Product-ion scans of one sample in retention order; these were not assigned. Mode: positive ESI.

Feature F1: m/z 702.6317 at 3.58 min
>15%: 129.101, 130.049, 147.075, 173.127, 183.148, 201.121, 216.097, 226.117, 354.211, 425.247, 524.314
<15%: 70.066, 84.044, 131.052, 169.133, 198.123, 216.132, 233.126, 337.185, 355.212, 356.191, 357.212, 407.238, 426.254, 470.772, 480.219, 497.243, 503.239, 621.364, 628.282, 631.332, 643.372

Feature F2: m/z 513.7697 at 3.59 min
>15%: 110.070, 120.079, 136.074, 155.080, 156.076, 183.148, 217.132, 235.141, 252.132, 337.220, 365.216, 366.212, 423.232
<15%: 70.066, 72.082, 86.096, 119.047, 127.085, 129.100, 137.077, 157.078, 211.143, 218.135, 236.144, 240.168, 245.127, 261.145, 263.136, 268.162, 269.158, 338.222, 367.214, 382.703, 399.197, 424.235, 502.270

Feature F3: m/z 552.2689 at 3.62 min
>15%: 136.074, 182.079, 183.147, 299.136, 327.131
<15%: 70.065, 84.045, 86.096, 101.070, 119.048, 137.077, 141.065, 147.041, 159.075, 165.053, 184.151, 197.127, 211.142, 230.111, 247.106, 268.163, 269.123, 292.127, 293.111, 294.113, 300.139, 310.137, 328.134, 333.104, 351.200, 368.226, 369.210, 386.234, 426.199, 433.167, 497.267

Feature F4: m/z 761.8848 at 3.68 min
>15%: 169.131, 197.126, 217.131, 227.101, 245.126, 326.169, 344.178, 345.182, 588.297, 758.897, 759.396, 759.899
<15%: 70.064, 86.095, 129.100, 185.089, 198.128, 199.106, 203.101, 213.086, 218.134, 228.104, 228.132, 229.115, 231.094, 233.149, 247.126, 268.163, 327.171, 346.182, 381.211, 491.244, 589.301, 596.312, 665.356, 761.888

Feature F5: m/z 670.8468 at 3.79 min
>15%: 136.075, 217.131, 218.134, 235.142, 245.126, 263.136, 337.219, 417.724, 418.224, 470.232, 502.273, 539.782, 540.285
<15%: 70.065, 110.070, 120.080, 137.079, 155.080, 183.145, 219.135, 236.144, 240.171, 246.129, 252.106, 252.131, 261.120, 360.189, 365.216, 418.728, 471.234, 474.275, 491.257, 540.783, 616.309, 621.316, 621.816

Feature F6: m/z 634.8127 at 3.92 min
>15%: 279.130
<15%: 70.065, 86.096, 120.079, 132.076, 136.075, 228.132, 229.089, 233.126, 243.106, 261.120, 276.135, 280.133, 281.136, 323.093, 325.149, 340.121, 342.172, 357.147, 359.198, 390.171, 442.180, 470.227, 471.232, 487.191, 503.256, 504.213, 520.265, 536.226, 538.224, 539.241, 572.275, 589.307, 600.271, 617.296, 618.302

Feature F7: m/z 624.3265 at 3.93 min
>15%: 622.021
<15%: 393.966, 475.987, 477.983, 539.999, 558.009

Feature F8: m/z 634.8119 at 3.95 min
>15%: 70.066, 129.100, 199.180, 227.171, 233.126, 279.131, 280.134
<15%: 86.096, 136.074, 159.091, 171.147, 211.145, 213.156, 228.135, 243.106, 326.242, 342.174, 357.149, 359.202, 436.177, 453.205, 459.198, 470.233, 554.240, 555.242, 617.302, 618.291

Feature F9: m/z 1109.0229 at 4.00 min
>15%: 183.147, 211.143, 212.101, 415.231, 416.233, 950.951, 951.454, 951.953, 1109.023
<15%: 184.107, 205.096, 212.146, 213.106, 309.151, 316.149, 318.180, 394.242, 413.202, 417.237, 422.237, 480.272, 527.242, 546.269, 547.270, 624.296, 737.377, 738.376, 845.404, 845.906, 846.401, 942.443, 952.455, 1006.477, 1006.981, 1007.485, 1007.996

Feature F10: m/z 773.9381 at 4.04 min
>15%: 126.021, 337.250, 462.264, 463.265, 480.274, 481.277
<15%: 128.018, 159.116, 161.132, 173.129, 201.123, 208.061, 217.133, 300.188, 319.239, 338.253, 355.261, 356.264, 450.264, 464.265, 482.276, 498.285, 499.288

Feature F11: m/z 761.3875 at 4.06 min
>15%: 120.080, 159.112, 212.136, 226.117, 231.168, 269.104, 278.148, 295.138, 295.173, 323.169, 380.169, 392.190, 393.194, 395.226, 397.162, 410.201, 428.696, 471.239, 485.235, 485.737, 491.255, 526.266, 533.762, 623.807, 624.306, 632.811, 640.361, 673.336, 673.842, 682.345, 682.845, 683.347, 747.865, 748.367, 748.866, 759.331

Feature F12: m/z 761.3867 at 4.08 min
>15%: 120.081, 159.111, 187.105, 212.138, 226.116, 231.169, 269.105, 278.146, 295.137, 296.158, 323.168, 363.174, 380.169, 380.669, 392.190, 393.192, 395.224, 397.163, 410.201, 485.236, 485.735, 491.254, 526.269, 533.764, 623.803, 632.810, 633.314, 640.362, 673.337, 682.343, 682.845, 683.348, 747.864, 748.367, 748.866, 759.330

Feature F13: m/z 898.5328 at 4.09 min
>15%: 601.330, 602.333, 898.533
<15%: 199.144, 323.168, 324.188, 342.178, 392.191, 395.262, 455.260, 456.264, 504.277, 603.336, 639.377, 640.363, 641.373, 700.397, 701.399, 752.465, 753.465

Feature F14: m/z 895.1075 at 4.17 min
>15%: 120.079, 159.110, 295.137, 323.168, 392.190, 395.226, 410.200, 491.257, 526.265, 543.310, 580.752, 640.360, 641.364, 673.332, 685.818, 686.319, 882.925, 883.431
<15%: 187.107, 212.137, 226.117, 231.168, 278.148, 296.156, 313.148, 324.172, 355.230, 393.190, 394.202, 411.202, 481.270, 509.267, 581.253, 798.324, 874.416, 883.928

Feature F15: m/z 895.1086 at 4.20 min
>15%: 120.079, 159.111, 187.106, 226.116, 295.138, 296.158, 313.148, 323.169, 392.190, 395.226, 410.200, 491.256, 526.265, 543.308, 640.361, 641.363, 673.332, 685.818, 882.928, 883.428
<15%: 212.137, 231.168, 278.147, 295.174, 377.216, 382.204, 393.191, 394.206, 411.201, 509.270, 580.753, 642.366, 686.317, 798.327, 874.425, 883.930

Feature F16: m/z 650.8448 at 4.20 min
>15%: 70.065, 132.101, 136.075, 155.079, 183.148, 184.105, 212.101, 217.132, 219.133, 235.142, 245.125, 252.132, 263.137, 299.131, 337.221, 338.224, 360.190, 365.216, 366.221, 399.199, 413.200, 430.226, 431.230, 581.337, 609.333, 610.334
<15%: 202.080, 213.102, 240.166, 254.113, 300.134, 316.149, 333.174, 367.195, 412.217, 576.306

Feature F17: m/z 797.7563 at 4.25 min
>15%: 136.074, 183.147, 211.143, 212.099, 217.132, 226.117, 230.111, 231.097, 235.141, 245.125, 248.123, 263.137, 281.121, 299.133, 308.194, 312.166, 337.221, 340.158, 349.169, 360.187, 365.213, 391.231, 409.242, 425.247, 453.242, 454.237, 537.295, 550.291, 609.331, 638.345, 639.337, 656.357, 657.360
<15%: 341.161, 366.220, 559.302

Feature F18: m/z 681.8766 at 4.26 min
>15%: 217.080, 229.153
<15%: 70.066, 110.071, 129.065, 145.097, 159.090, 171.075, 183.148, 189.086, 211.142, 218.083, 223.154, 230.157, 244.089, 251.148, 316.148, 343.161, 365.190, 405.189, 439.290, 445.189, 461.282, 461.732, 466.237, 494.231, 559.228, 593.299, 607.314, 655.283, 672.316

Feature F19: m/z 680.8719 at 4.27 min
>15%: 217.080, 229.153
<15%: 70.065, 110.071, 129.065, 159.090, 171.075, 183.147, 189.085, 211.143, 223.154, 230.157, 251.148, 316.150, 343.157, 364.233, 365.190, 445.187, 461.285, 466.235, 478.274, 494.230, 559.231, 560.231, 565.307, 593.294, 607.312, 644.318, 672.316, 673.323

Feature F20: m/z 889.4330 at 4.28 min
>15%: 120.080, 159.111, 187.107, 212.137, 226.117, 231.169, 278.148, 295.139, 295.173, 296.157, 313.148, 323.168, 367.229, 382.207, 392.190, 393.193, 395.224, 410.200, 491.257, 526.264, 543.307, 572.241, 572.739, 640.361, 641.365, 673.335, 677.303, 677.808, 781.304, 824.884, 874.418, 874.916, 875.419
<15%: 377.215, 509.270, 825.381

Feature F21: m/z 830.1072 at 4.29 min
>15%: 116.070, 212.102, 217.120, 226.117, 230.111, 235.142, 245.127, 263.137, 281.122, 294.182, 299.133, 308.194, 337.222, 340.159, 341.164, 360.190, 365.216, 391.234, 409.242, 425.247, 453.241, 454.240, 519.286, 537.296, 594.320, 609.333, 610.342, 620.333, 638.347, 639.350, 735.392, 753.409, 754.414
<15%: 211.140, 312.164, 507.256

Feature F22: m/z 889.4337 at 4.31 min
>15%: 120.079, 159.111, 187.107, 212.137, 226.116, 231.168, 278.147, 295.138, 296.157, 313.148, 323.168, 367.232, 382.204, 392.191, 393.188, 395.225, 410.200, 491.256, 509.268, 526.263, 543.309, 572.239, 640.362, 641.363, 673.330, 677.305, 677.807, 781.304, 874.408, 874.913, 875.421
<15%: 195.112, 295.174, 572.742, 824.876, 825.379

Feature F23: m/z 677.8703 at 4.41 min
>15%: 150.057, 171.148, 199.106, 199.143, 200.145, 227.101, 245.127, 249.125, 298.211, 326.168, 342.179, 427.267, 455.261, 472.288, 475.217, 555.326, 583.320, 584.321
<15%: 72.082, 120.080, 133.029, 169.132, 172.153, 195.111, 197.126, 217.133, 228.106, 343.183, 358.211, 359.208, 456.264, 476.222, 486.268, 554.329, 556.331, 654.389

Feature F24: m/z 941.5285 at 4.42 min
>15%: 136.075, 181.096, 292.127, 421.169, 441.304, 730.372, 730.948, 731.449, 825.947, 882.488, 941.530
<15%: 169.132, 183.147, 197.126, 211.143, 231.169, 258.107, 264.132, 275.101, 293.130, 310.211, 324.226, 422.172, 615.867, 616.368, 617.288, 672.409, 731.378, 731.951, 769.407, 787.391, 795.468, 826.450, 826.949, 882.990, 883.491

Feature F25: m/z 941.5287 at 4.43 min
>15%: 136.074, 181.096, 231.169, 292.127, 421.169, 441.303, 730.372, 730.946, 731.448, 825.946, 826.449, 941.529
<15%: 169.132, 183.148, 197.127, 211.142, 258.106, 264.132, 275.100, 293.129, 310.211, 324.225, 422.171, 518.221, 559.324, 615.866, 616.367, 617.287, 731.375, 731.949, 787.392, 795.467, 826.950, 882.488, 882.990, 883.491

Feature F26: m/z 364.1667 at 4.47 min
>15%: 103.054, 120.080, 326.142
<15%: 72.081, 91.055, 104.056, 121.083, 171.078, 213.095, 221.092, 222.099, 228.100, 230.100, 262.123, 275.126, 284.131, 285.126, 317.137, 319.092, 327.144, 335.152, 340.138, 341.147, 349.145

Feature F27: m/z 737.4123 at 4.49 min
>15%: 183.148, 211.142, 217.080, 245.184, 342.236, 343.239, 615.325, 615.827
<15%: 70.066, 110.070, 171.075, 184.151, 189.086, 212.145, 251.148, 316.148, 365.190, 405.190, 445.189, 461.283, 461.731, 462.233, 494.232, 510.257, 510.758, 552.802, 559.231, 566.798, 567.301, 607.316, 616.327, 671.867, 672.315, 672.364, 706.380, 737.414

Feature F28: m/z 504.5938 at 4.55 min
>15%: 151.073, 329.170, 355.261
<15%: 80.054, 89.059, 110.071, 120.081, 133.083, 152.077, 192.110, 199.024, 284.095, 330.173, 331.182, 341.178, 347.172, 356.272, 363.145, 373.273, 420.733, 421.218, 463.746, 478.260

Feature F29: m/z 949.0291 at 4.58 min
>15%: 136.075, 169.132, 197.127, 211.141, 231.168, 279.131, 307.126, 308.131, 310.209, 436.169, 441.304, 615.864, 632.287, 730.947, 731.447, 745.369, 833.447, 833.946, 889.989, 890.488, 949.030
<15%: 183.148, 273.106, 280.135, 324.225, 437.171, 442.307, 533.219, 559.323, 616.368, 672.408, 672.910, 731.954, 746.373, 802.393, 890.994

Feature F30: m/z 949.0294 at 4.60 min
>15%: 136.074, 169.132, 183.150, 197.126, 211.142, 231.169, 279.132, 307.127, 310.210, 436.169, 441.303, 615.862, 730.948, 731.447, 745.369, 949.029
<15%: 249.157, 273.105, 277.151, 280.135, 308.131, 324.225, 326.169, 437.168, 510.797, 533.221, 559.326, 616.367, 632.287, 672.409, 672.912, 731.949, 802.388, 833.450, 834.452, 890.491

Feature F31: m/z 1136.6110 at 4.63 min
>15%: 601.330, 602.332
<15%: 130.047, 147.075, 197.127, 217.132, 235.142, 245.127, 260.158, 263.138, 296.193, 308.194, 340.159, 342.179, 395.261, 409.243, 427.268, 455.262, 456.264, 504.279, 537.299, 603.336, 638.345, 639.347, 700.398, 701.401, 834.462, 887.957, 888.459, 888.963, 933.535, 1032.600, 1033.608

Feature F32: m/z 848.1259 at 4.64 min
>15%: 130.049, 136.076, 147.075, 183.147, 197.127, 217.132, 227.100, 235.141, 245.127, 260.159, 294.179, 296.194, 308.196, 326.167, 340.158, 342.180, 395.265, 409.246, 427.267, 453.240, 455.262, 475.223, 537.293, 583.322, 601.331, 602.335, 638.346, 700.356
<15%: 120.079, 169.132, 226.117, 263.137, 314.183, 610.352, 620.330, 757.396

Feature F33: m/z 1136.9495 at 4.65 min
>15%: 601.330, 602.333
<15%: 120.080, 130.048, 147.075, 197.127, 217.132, 235.141, 245.127, 260.158, 263.138, 296.195, 308.195, 340.159, 342.180, 358.211, 395.263, 409.244, 427.265, 455.262, 456.265, 504.277, 537.297, 603.338, 638.346, 639.352, 700.397, 701.400, 834.465, 887.960, 888.464, 888.959, 933.532, 1032.601, 1033.607

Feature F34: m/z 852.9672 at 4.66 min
>15%: 120.080, 130.048, 136.075, 147.075, 197.129, 217.131, 226.115, 235.142, 245.125, 260.159, 263.136, 296.194, 308.192, 340.159, 342.177, 427.270, 455.261, 601.329, 602.332, 638.343, 700.350
<15%: 169.135, 183.148, 187.143, 195.110, 261.159, 342.237, 409.239, 453.240, 456.264, 504.275, 537.299, 620.337, 639.346, 700.858, 756.895

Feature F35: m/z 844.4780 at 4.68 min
>15%: 183.148, 187.143, 211.143, 215.137, 342.237, 343.240, 844.478
<15%: 86.096, 110.070, 184.151, 188.146, 212.146, 216.141, 217.080, 245.184, 251.149, 316.148, 316.184, 365.190, 413.200, 431.210, 461.284, 494.231, 502.282, 512.266, 530.279, 552.373, 607.317, 608.317, 673.864, 722.391, 722.894, 778.932, 779.433, 809.375, 835.974

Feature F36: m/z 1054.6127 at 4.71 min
>15%: 136.074, 199.179, 227.173, 258.107, 292.126, 390.236, 421.169, 441.304, 518.292, 534.253, 619.338, 647.335, 648.340, 843.453, 939.031, 956.538, 1054.613
<15%: 86.096, 181.096, 183.148, 211.142, 231.168, 293.130, 324.225, 405.212, 407.263, 422.171, 442.306, 519.292, 730.949, 898.546, 939.534, 940.033, 957.545, 995.572, 996.072

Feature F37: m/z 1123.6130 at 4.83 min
>15%: 601.330, 602.333, 1032.601
<15%: 147.075, 197.126, 217.132, 226.116, 245.126, 260.158, 296.195, 308.194, 340.159, 342.179, 365.217, 395.262, 409.242, 427.266, 453.243, 455.261, 504.277, 507.258, 537.300, 603.335, 638.347, 639.349, 700.399, 701.398, 834.466, 864.450, 867.954, 868.458, 871.466, 933.534, 934.535, 1033.603, 1034.605

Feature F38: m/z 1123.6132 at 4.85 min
>15%: 601.330, 602.332, 1032.603
<15%: 147.074, 197.127, 217.131, 245.125, 260.159, 296.196, 312.166, 340.159, 342.178, 360.188, 365.216, 395.263, 409.242, 427.268, 453.242, 455.261, 456.264, 504.276, 507.258, 537.298, 603.337, 609.337, 638.345, 639.347, 700.395, 864.451, 867.956, 868.458, 868.958, 871.464, 933.533, 934.540, 1033.602

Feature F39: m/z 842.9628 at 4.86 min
>15%: 431.273, 432.278, 601.330
<15%: 86.097, 101.071, 120.079, 130.048, 136.077, 147.077, 183.150, 217.128, 226.115, 245.113, 260.157, 263.138, 299.132, 312.163, 337.223, 340.156, 342.180, 343.183, 433.275, 449.286, 453.248, 454.242, 455.268, 504.280, 602.332, 638.362, 834.464

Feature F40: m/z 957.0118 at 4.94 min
>15%: 150.057, 169.133, 197.127, 199.106, 217.134, 226.116, 227.100, 235.144, 245.126, 249.124, 263.136, 296.194, 312.166, 326.169, 337.219, 340.160, 342.178, 365.219, 453.240, 455.262, 475.219, 476.222, 537.300, 583.318, 584.323, 609.336, 638.348, 736.895, 809.415, 811.415, 834.472, 867.958, 868.461, 871.461, 908.481, 933.532

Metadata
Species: Mus musculus
Instrument: impact
Run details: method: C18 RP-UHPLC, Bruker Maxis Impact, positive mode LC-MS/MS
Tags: GNPS, Metabolomics, mus musculus
